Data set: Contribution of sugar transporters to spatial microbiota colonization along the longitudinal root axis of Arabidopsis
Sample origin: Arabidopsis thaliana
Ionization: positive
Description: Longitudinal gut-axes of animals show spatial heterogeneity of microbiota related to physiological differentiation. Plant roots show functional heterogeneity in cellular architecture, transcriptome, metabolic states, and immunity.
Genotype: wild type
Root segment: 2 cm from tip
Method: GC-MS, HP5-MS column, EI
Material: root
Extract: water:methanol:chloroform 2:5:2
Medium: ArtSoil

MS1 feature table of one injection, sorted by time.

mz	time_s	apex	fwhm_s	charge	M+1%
83.088	587	2.1e3	2	-	-
142.111	588	4.7e3	2	-	-
268.135	588	2.0e3	2	1	17
171.139	588	1.9e3	1	-	-
242.078	589	3.1e3	1	-	-
174.103	589	2.0e3	2	-	-
304.113	590	2.4e3	2	-	-
179.098	590	1.9e3	2	1	17
129.043	592	3.1e3	1	-	-
157.112	592	6.2e3	2	-	-
261.110	592	5.2e3	1	1	22
158.087	592	5.0e3	2	-	-
133.044	592	4.3e3	2	-	-
129.077	592	3.9e3	1	-	-
150.061	592	2.9e3	6	-	-
233.114	592	2.6e3	2	1	25
103.062	592	2.6e3	2	-	-
155.096	592	2.6e3	2	-	-
170.120	592	2.3e3	1	-	-
443.162	592	1.2e4	2	-	-
445.162	592	4.0e3	1	-	-
323.023	592	2.9e3	1	1	34
265.033	592	2.6e3	2	1	29
205.064	592	2.4e3	2	-	-
117.031	592	2.4e3	1	-	-
444.162	593	6.0e3	2	-	-
339.054	593	3.4e3	2	1	36
249.002	593	2.5e3	2	-	-
201.177	595	2.7e3	1	1	22
243.110	595	2.6e3	1	-	-
174.122	595	1.8e3	2	-	-
154.112	596	3.5e3	1	-	-
72.042	597	2.0e3	7	-	-
133.044	598	1.8e3	1	-	-
229.093	601	3.8e3	2	-	-
103.062	601	3.4e3	2	-	-
219.132	601	2.1e3	2	-	-
133.043	602	1.8e3	5	-	-
235.111	603	9.4e3	2	-	-
236.118	603	8.0e3	2	-	-
